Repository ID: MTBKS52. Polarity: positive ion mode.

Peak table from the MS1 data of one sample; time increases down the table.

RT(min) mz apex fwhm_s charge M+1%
12.58 145.956 1.5e1 7 - -
12.61 154.969 1.1e1 6 - -
12.62 241.884 2.2e1 7 - -
12.62 284.911 1.2e1 5 - -
12.62 301.139 5.0e1 7 - -
12.62 149.025 5.0e1 5 - -
12.63 117.963 1.8e1 9 - -
12.64 111.520 3.7e1 39 - -
12.64 112.517 2.6e1 29 - -
12.64 276.053 1.1e1 5 - -
12.66 184.985 3.8e1 10 - -
12.66 186.979 2.2e1 4 - -
12.67 137.964 1.0e1 4 - -
12.68 141.961 4.3e1 14 - -
12.68 145.954 2.0e1 5 - -
12.68 178.995 9.1e0 5 - -
12.69 112.520 2.1e1 5 - -
12.69 130.969 1.1e1 4 - -
12.73 165.990 2.3e1 7 - -
12.73 100.014 1.8e1 5 - -
12.73 149.024 1.8e1 4 - -
12.73 144.983 1.0e1 9 - -
12.74 158.963 3.6e1 10 - -
12.78 128.951 1.4e1 6 - -
12.79 182.964 2.4e1 7 - -
12.79 117.960 1.3e1 4 - -
12.79 111.982 1.0e1 3 - -
12.80 186.980 3.3e1 8 1 18
12.82 141.989 3.1e1 3 - -
12.83 100.012 1.7e1 7 - -
12.84 130.968 9.1e0 7 - -
12.86 141.958 3.5e1 4 - -
12.86 154.969 2.2e1 4 - -
12.86 117.960 1.8e1 17 - -
12.86 142.987 1.2e1 5 - -
12.87 158.963 3.7e1 20 - -
12.88 165.990 1.8e1 8 - -
12.88 223.994 1.3e1 5 - -
12.89 489.261 1.4e1 5 - -
12.91 241.884 2.0e1 15 - -
12.91 101.507 1.2e1 10 - -
12.92 112.517 3.3e1 16 - -
12.92 128.955 1.5e1 5 - -
12.92 366.377 1.2e1 8 - -
12.92 142.993 1.1e1 7 - -
12.95 338.277 2.8e1 8 - -
12.95 178.992 9.8e0 7 - -
12.95 531.271 3.4e1 6 1 44
12.95 101.072 1.9e1 5 - -
12.95 165.990 1.8e1 8 - -
12.95 125.968 9.5e0 4 - -
12.96 491.269 1.9e1 5 - -
12.98 509.292 3.4e1 5 - -
12.98 110.018 3.2e1 73 - -
12.98 154.975 1.7e1 3 - -
12.98 100.011 1.5e1 8 - -
12.98 565.196 1.2e1 3 - -
12.98 286.905 9.9e0 3 - -
12.99 101.011 1.2e1 8 - -
12.99 100.957 1.1e1 5 - -
13.00 111.982 1.2e1 6 - -
13.01 184.988 4.8e1 19 - -
13.03 165.987 2.3e1 5 - -
13.03 711.478 1.1e1 2 - -
13.04 465.215 1.4e1 2 - -
13.05 184.985 4.7e1 5 - -
13.05 140.997 3.2e1 11 - -
13.05 313.909 1.1e1 3 - -
13.06 115.965 3.1e1 29 1 6
13.06 223.989 1.8e1 5 - -
13.06 125.965 9.6e0 6 - -
13.07 141.964 4.8e1 3 - -
13.07 243.886 3.2e1 10 - -
13.07 178.996 1.0e1 4 - -
13.08 366.385 1.0e1 4 - -
13.08 378.266 1.0e1 4 - -
13.08 130.970 1.0e1 3 - -
13.08 245.878 9.2e0 5 - -
13.09 142.993 1.2e1 5 - -
13.09 355.185 9.9e0 3 - -
13.11 241.889 2.1e1 7 - -
13.11 101.508 1.0e1 9 - -
13.12 145.955 2.5e1 17 - -
13.12 113.015 2.7e1 24 - -
13.12 366.374 1.5e1 2 - -
13.12 156.991 1.2e1 9 - -
13.15 182.967 3.5e1 14 - -
13.15 284.912 1.8e1 7 - -
13.17 141.959 3.1e1 5 - -
13.18 111.983 1.2e1 3 - -
13.18 101.067 1.0e1 4 - -
13.19 142.988 1.6e1 7 - -
13.20 113.965 2.6e1 26 - -
13.20 117.965 1.2e1 5 - -
13.20 101.077 1.0e1 3 - -
13.22 241.887 2.5e1 11 - -
13.22 128.951 1.0e1 5 - -
13.22 125.972 1.0e1 4 - -
13.23 144.985 1.2e1 11 - -
13.23 141.985 3.6e1 8 - -
13.23 158.966 3.0e1 5 - -
13.23 137.966 1.3e1 11 - -
13.24 142.992 1.5e1 5 - -
13.24 463.303 1.0e1 4 - -
13.25 115.964 2.7e1 7 - -
13.25 223.994 1.6e1 5 - -
13.25 245.885 1.5e1 4 - -
13.25 140.959 1.5e1 7 - -
13.25 256.917 1.2e1 6 - -
13.25 419.267 1.0e1 6 - -
13.27 417.239 2.3e1 11 - -
13.28 138.984 1.0e1 7 - -
13.29 143.964 4.3e1 5 - -
13.31 154.974 1.6e1 4 - -
13.31 149.024 1.1e1 11 - -
13.32 186.973 3.8e1 10 - -
13.32 457.228 1.7e1 4 - -
13.34 117.963 1.5e1 8 - -
13.34 435.249 1.1e1 8 - -
13.35 142.990 1.5e1 9 - -
13.36 337.272 4.7e1 9 - -
13.36 284.907 1.7e1 4 - -
13.36 457.238 1.4e1 3 - -
13.36 101.965 1.1e1 4 - -
13.36 313.905 1.0e1 8 - -
13.37 128.952 1.1e1 6 - -
13.39 337.276 3.8e1 12 - -
13.43 313.908 1.3e1 4 - -
13.44 140.996 4.2e1 12 - -
13.44 435.244 1.3e1 5 - -
13.45 115.966 3.6e1 24 - -
13.45 182.965 2.7e1 6 - -
13.45 145.955 2.6e1 14 - -
13.46 286.917 9.6e0 3 - -
13.47 101.507 1.6e1 13 - -
13.48 156.991 1.0e1 7 - -
13.49 112.517 3.0e1 41 - -
13.49 140.960 1.2e1 7 - -
13.50 165.988 2.2e1 19 - -
13.50 291.882 1.0e1 8 - -
13.50 256.912 1.5e1 4 - -
13.50 491.162 9.2e0 5 - -
13.52 186.981 3.0e1 8 - -
13.52 141.958 2.3e1 6 - -
13.52 144.983 1.5e1 7 - -
13.53 141.985 3.3e1 7 - -
13.53 158.965 2.3e1 6 - -
13.55 138.973 1.5e1 3 - -
13.57 100.012 1.8e1 10 - -
13.57 114.014 1.0e1 5 - -
13.57 140.962 9.7e0 3 - -
13.58 142.988 1.5e1 3 - -
13.58 128.953 1.3e1 11 - -
13.59 270.596 1.3e1 9 - -
13.60 182.969 2.9e1 4 - -
13.60 473.263 2.4e1 5 - -
13.61 291.608 1.4e1 9 - -
13.61 543.188 1.1e1 8 - -
13.61 290.611 3.1e1 4 - -
13.61 158.962 2.4e1 8 - -
13.63 302.975 5.0e1 12 - -
13.63 115.967 3.3e1 6 - -
13.63 484.269 1.4e1 4 - -
13.64 506.256 5.3e1 7 - -
13.64 483.275 5.1e1 6 - -
13.64 541.191 3.4e1 12 1 53
13.64 491.271 2.5e1 6 - -
13.64 578.187 1.8e1 8 - -
13.64 417.234 1.0e1 2 - -
13.65 270.095 4.4e1 12 - -
13.65 141.959 2.9e1 4 - -
13.66 290.607 3.0e1 3 2 43
13.66 965.531 2.8e1 5 - -
13.66 337.275 2.7e1 7 - -
13.66 313.262 1.8e1 8 - -
13.66 144.986 1.0e1 4 - -
13.67 540.185 2.5e1 6 - -
13.68 141.984 3.6e1 10 - -
13.69 300.982 1.9e1 4 - -
13.69 154.974 1.3e1 7 - -
13.69 156.996 1.1e1 4 - -
13.69 100.961 1.0e1 4 - -
13.72 145.956 2.5e1 9 1 16
13.72 137.967 1.6e1 6 - -
13.72 223.988 2.2e1 5 - -
13.72 340.354 2.0e1 7 - -
13.72 290.610 1.8e1 3 - -
13.72 142.992 1.6e1 4 - -
13.72 117.963 1.3e1 11 - -
13.72 839.575 1.0e1 5 - -
13.73 302.980 2.6e1 4 - -
13.77 101.069 1.6e1 4 - -
13.77 336.328 1.3e1 4 - -
13.77 448.259 1.0e1 5 - -
13.77 186.980 3.3e1 6 - -
13.77 223.992 2.3e1 4 - -
13.77 284.913 2.0e1 10 - -
13.80 241.888 2.2e1 10 - -
13.80 137.964 1.3e1 13 - -
13.81 447.246 1.9e1 2 - -
